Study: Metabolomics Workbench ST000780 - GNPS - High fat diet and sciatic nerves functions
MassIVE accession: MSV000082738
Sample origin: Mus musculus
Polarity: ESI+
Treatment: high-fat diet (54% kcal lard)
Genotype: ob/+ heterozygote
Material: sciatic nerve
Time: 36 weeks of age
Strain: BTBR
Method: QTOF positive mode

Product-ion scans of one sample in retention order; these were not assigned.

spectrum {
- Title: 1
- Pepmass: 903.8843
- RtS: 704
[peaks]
601.5201 -- 4, 602.5210 -- 8, 603.5336 -- 51, 604.5369 -- 100, 605.5472 -- 4,
606.5485 -- 5, 886.7941 -- 7
}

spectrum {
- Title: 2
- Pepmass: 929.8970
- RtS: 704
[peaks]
59.0624 -- 8, 184.0742 -- 1, 448.3448 -- 1, 508.3663 -- 2, 601.5167 -- 2,
602.5182 -- 4, 603.5308 -- 1, 604.5359 -- 5, 605.5492 -- 1, 625.5139 -- 1,
629.5402 -- 2, 629.5631 -- 2, 630.5557 -- 10, 631.5737 -- 2, 632.5664 -- 4,
647.5403 -- 1, 668.6605 -- 1, 735.5623 -- 1, 822.6086 -- 1, 830.6890 -- 1,
832.5357 -- 1, 871.6917 -- 2, 871.7612 -- 1, 871.7773 -- 1, 903.7327 -- 1,
912.8027 -- 1, 926.8951 -- 1, 929.8900 -- 100
}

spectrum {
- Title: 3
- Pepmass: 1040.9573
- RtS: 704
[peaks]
184.0723 -- 1, 195.0365 -- 6, 196.0381 -- 2, 573.4841 -- 6, 599.4948 -- 1,
601.5182 -- 13, 603.5296 -- 1, 655.5492 -- 2, 741.6738 -- 16, 743.6890 -- 19,
745.6994 -- 1, 769.6923 -- 4, 769.7260 -- 1, 771.7348 -- 1, 795.7167 -- 2,
845.6659 -- 1, 846.6865 -- 4, 881.7202 -- 1, 882.7261 -- 1, 882.7657 -- 2,
905.7606 -- 1, 908.7812 -- 1, 980.5980 -- 1, 981.7590 -- 2, 987.7457 -- 2,
1005.9446 -- 1, 1023.9388 -- 5, 1040.9501 -- 100
}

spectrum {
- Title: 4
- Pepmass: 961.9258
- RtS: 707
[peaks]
59.0633 -- 5, 100.1128 -- 2, 365.1334 -- 1, 551.4878 -- 1, 577.4922 -- 1,
577.5205 -- 3, 603.5324 -- 1, 604.5290 -- 3, 619.5243 -- 1, 647.5629 -- 2,
662.6239 -- 1, 689.6343 -- 1, 689.6644 -- 1, 754.5400 -- 2, 850.6749 -- 1,
855.7408 -- 1, 876.7050 -- 2, 879.7394 -- 42, 903.7441 -- 4, 917.7379 -- 2,
926.7928 -- 6, 944.5674 -- 1, 944.7997 -- 3, 961.9177 -- 100
}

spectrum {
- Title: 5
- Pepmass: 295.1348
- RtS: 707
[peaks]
116.9684 -- 59, 134.9785 -- 8, 152.9882 -- 2, 195.0367 -- 100, 196.0398 -- 4,
237.0840 -- 100
}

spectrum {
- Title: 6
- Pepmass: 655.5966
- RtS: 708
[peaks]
59.0625 -- 43, 59.8959 -- 1, 195.0335 -- 1, 195.0421 -- 1, 461.3150 -- 2,
638.3343 -- 1, 655.6000 -- 100
}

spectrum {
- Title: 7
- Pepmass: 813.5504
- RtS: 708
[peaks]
184.0739 -- 97, 208.0001 -- 3, 217.0184 -- 41, 264.2714 -- 5, 615.6221 -- 5,
619.5259 -- 62, 633.6394 -- 10, 647.5428 -- 4, 647.5671 -- 5, 648.5511 -- 3,
648.5794 -- 4, 649.5632 -- 12, 751.5475 -- 3, 753.5385 -- 3, 795.6901 -- 38,
813.5543 -- 100
}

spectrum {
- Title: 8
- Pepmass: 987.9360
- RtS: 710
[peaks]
59.0631 -- 3, 100.1135 -- 2, 328.2694 -- 1, 346.2812 -- 4, 363.0802 -- 3,
363.1901 -- 1, 363.2923 -- 1, 607.5746 -- 2, 647.5672 -- 12, 648.5677 -- 3,
689.6402 -- 1, 827.5411 -- 1, 905.7325 -- 10, 905.7667 -- 23, 927.6461 -- 2,
927.6924 -- 3, 943.7444 -- 1, 951.8651 -- 5, 970.6870 -- 1, 987.9327 -- 100
}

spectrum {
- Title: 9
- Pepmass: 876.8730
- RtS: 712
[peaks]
575.5038 -- 8, 575.5757 -- 2, 576.5038 -- 7, 577.5183 -- 100, 577.5889 -- 8,
578.5230 -- 3, 579.5307 -- 7, 602.5217 -- 4, 603.5344 -- 66, 603.6044 -- 4,
605.5461 -- 4, 605.6242 -- 4, 691.6514 -- 4, 859.7726 -- 4
}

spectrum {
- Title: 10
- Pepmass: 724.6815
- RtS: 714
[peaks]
83.0901 -- 3, 100.1133 -- 32, 164.0074 -- 1, 323.2253 -- 4, 324.2205 -- 1,
324.2376 -- 1, 427.0121 -- 2, 441.2112 -- 1, 441.2393 -- 1, 561.5247 -- 1,
583.5367 -- 1, 604.5400 -- 1, 626.4870 -- 1, 626.5170 -- 1, 664.5132 -- 5,
664.5473 -- 1, 681.4897 -- 3, 681.5137 -- 2, 707.4075 -- 1, 724.6783 -- 100
}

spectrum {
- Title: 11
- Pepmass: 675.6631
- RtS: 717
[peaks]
360.3525 -- 16, 640.6275 -- 100, 675.6633 -- 8
}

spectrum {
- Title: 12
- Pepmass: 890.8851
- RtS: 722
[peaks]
59.0627 -- 3, 533.5277 -- 5, 535.5462 -- 7, 547.5460 -- 3, 561.5599 -- 15,
563.5798 -- 4, 575.5773 -- 1, 577.5157 -- 1, 589.5211 -- 1, 589.5928 -- 12,
590.5251 -- 2, 591.5338 -- 12, 591.6062 -- 54, 603.5359 -- 7, 603.6069 -- 2,
605.5441 -- 1, 605.6264 -- 2, 617.5464 -- 1, 617.6226 -- 23, 619.6389 -- 16,
803.5591 -- 3, 873.8599 -- 2, 890.8861 -- 100
}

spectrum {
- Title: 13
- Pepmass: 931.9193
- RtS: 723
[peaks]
59.0632 -- 17, 100.1128 -- 10, 184.0731 -- 8, 601.5230 -- 3, 602.5160 -- 3,
603.5317 -- 16, 604.5358 -- 29, 605.5535 -- 3, 606.5549 -- 3, 629.5525 -- 3,
630.5549 -- 7, 631.5638 -- 23, 632.5673 -- 50, 633.5793 -- 3, 634.5835 -- 5,
651.5298 -- 3, 809.8182 -- 2, 844.6718 -- 4, 871.7635 -- 4, 872.6885 -- 4,
872.7271 -- 2, 872.7792 -- 4, 873.7118 -- 100, 896.7996 -- 2, 914.7946 -- 2,
914.8373 -- 5, 914.8956 -- 3, 928.8861 -- 4
}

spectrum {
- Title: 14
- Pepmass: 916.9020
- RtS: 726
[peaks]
59.0628 -- 17, 533.5252 -- 2, 559.5434 -- 3, 561.5597 -- 21, 587.5766 -- 4,
589.5885 -- 7, 603.5306 -- 5, 611.8807 -- 5, 612.8833 -- 14, 613.8899 -- 6,
617.5482 -- 10, 617.6208 -- 65, 619.6385 -- 4, 643.6342 -- 3, 645.6523 -- 22,
829.5695 -- 3, 858.6899 -- 4, 899.8751 -- 5, 913.8781 -- 2, 916.8998 -- 100
}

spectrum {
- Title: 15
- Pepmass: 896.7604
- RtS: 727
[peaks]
207.9978 -- 18, 597.4824 -- 6, 599.5013 -- 26, 601.5153 -- 5, 689.6422 -- 14,
711.6243 -- 10, 713.6343 -- 4, 809.6041 -- 6, 811.6003 -- 3, 811.6602 -- 2,
837.6301 -- 5, 838.6768 -- 2, 879.7408 -- 9, 896.7676 -- 100
}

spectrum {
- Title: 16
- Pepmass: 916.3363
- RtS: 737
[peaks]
610.8702 -- 4, 611.8761 -- 39, 612.8828 -- 36, 613.8887 -- 12, 614.8906 -- 2,
916.3375 -- 100
}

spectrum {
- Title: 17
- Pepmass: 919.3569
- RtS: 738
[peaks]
612.8848 -- 2, 613.8884 -- 31, 614.8939 -- 57, 615.9012 -- 2, 919.3515 -- 100
}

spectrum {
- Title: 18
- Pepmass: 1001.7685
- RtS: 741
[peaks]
116.9691 -- 5, 195.0362 -- 100, 829.7210 -- 4, 831.7446 -- 4, 843.7396 -- 3,
855.7269 -- 2, 856.7381 -- 3, 894.6783 -- 3, 906.7484 -- 3, 938.5621 -- 2,
941.6083 -- 7, 1001.7723 -- 79
}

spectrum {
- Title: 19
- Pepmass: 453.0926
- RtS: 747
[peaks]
217.0179 -- 31, 217.1033 -- 2, 259.0646 -- 100, 453.0931 -- 27
}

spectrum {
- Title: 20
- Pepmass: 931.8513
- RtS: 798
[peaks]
59.0628 -- 1, 100.1131 -- 2, 184.0727 -- 3, 602.5166 -- 1, 603.5323 -- 5,
604.5370 -- 8, 630.5521 -- 2, 631.5651 -- 7, 632.5698 -- 14, 872.7096 -- 2,
873.7079 -- 36, 931.8440 -- 100
}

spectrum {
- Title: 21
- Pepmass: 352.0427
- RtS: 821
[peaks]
59.0632 -- 5, 113.0611 -- 2, 116.9684 -- 4, 146.8729 -- 15, 148.8896 -- 21,
184.9846 -- 3, 190.9337 -- 4, 195.0367 -- 8, 232.9186 -- 4, 232.9828 -- 100,
237.0831 -- 4, 250.9937 -- 12, 270.0031 -- 2, 292.0206 -- 7, 293.0042 -- 63,
311.0145 -- 8, 335.1895 -- 4, 352.0419 -- 15
}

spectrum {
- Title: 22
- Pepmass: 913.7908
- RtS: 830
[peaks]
59.0627 -- 6, 543.3094 -- 1, 544.3079 -- 1, 719.5682 -- 1, 825.5558 -- 1,
826.5676 -- 11, 850.4819 -- 2, 853.4890 -- 2, 853.5588 -- 3, 910.8820 -- 1,
913.7958 -- 100
}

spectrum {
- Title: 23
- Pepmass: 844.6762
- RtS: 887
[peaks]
184.0728 -- 12, 573.4857 -- 1, 659.5948 -- 12, 844.6741 -- 100
}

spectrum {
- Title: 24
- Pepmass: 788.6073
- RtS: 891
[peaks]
184.0735 -- 17, 185.0762 -- 1, 603.5346 -- 13, 786.0847 -- 1, 788.6138 -- 100
}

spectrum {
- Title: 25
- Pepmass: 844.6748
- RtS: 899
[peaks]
184.0734 -- 13, 547.4765 -- 1, 573.4852 -- 1, 659.5967 -- 13, 844.6745 -- 100
}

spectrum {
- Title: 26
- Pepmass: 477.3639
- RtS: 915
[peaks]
59.0630 -- 48, 116.9706 -- 4, 195.0363 -- 37, 217.0180 -- 25, 223.0257 -- 18,
237.0873 -- 5, 238.9981 -- 6, 241.1063 -- 12, 254.8915 -- 5, 259.0658 -- 6,
269.0357 -- 6, 283.2217 -- 12, 298.8828 -- 10, 314.9838 -- 14, 345.0935 -- 6,
356.9136 -- 5, 356.9290 -- 7, 357.0037 -- 13, 370.1232 -- 4, 372.9541 -- 13,
372.9774 -- 7, 372.9925 -- 7, 416.9798 -- 18, 417.0531 -- 38, 417.1562 -- 4,
417.1725 -- 4, 460.2816 -- 23, 477.3676 -- 100
}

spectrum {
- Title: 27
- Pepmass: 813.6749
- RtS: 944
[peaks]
184.0732 -- 26, 207.9991 -- 2, 606.5510 -- 2, 628.5365 -- 2, 726.5056 -- 1,
795.6829 -- 2, 813.6837 -- 100
}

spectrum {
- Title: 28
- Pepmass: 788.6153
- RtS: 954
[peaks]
184.0734 -- 19, 603.5325 -- 15, 788.6157 -- 100
}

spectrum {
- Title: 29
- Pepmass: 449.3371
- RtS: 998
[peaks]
59.0630 -- 86, 116.9674 -- 4, 195.0370 -- 30, 196.0404 -- 3, 197.0437 -- 3,
217.0177 -- 3, 232.9840 -- 5, 238.9947 -- 5, 254.9785 -- 3, 255.0974 -- 5,
272.9754 -- 5, 284.9650 -- 2, 284.9900 -- 2, 293.0078 -- 5, 329.0136 -- 4,
344.9510 -- 3, 345.0026 -- 3, 361.0311 -- 2, 362.8824 -- 3, 368.3418 -- 10,
373.0588 -- 3, 386.3498 -- 7, 388.9460 -- 5, 388.9886 -- 7, 389.0144 -- 4,
390.9668 -- 2, 414.3411 -- 5, 449.3392 -- 100
}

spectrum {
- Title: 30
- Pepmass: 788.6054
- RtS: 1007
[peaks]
184.0734 -- 18, 603.5335 -- 16, 673.6057 -- 1, 690.6502 -- 1, 788.6147 -- 100
}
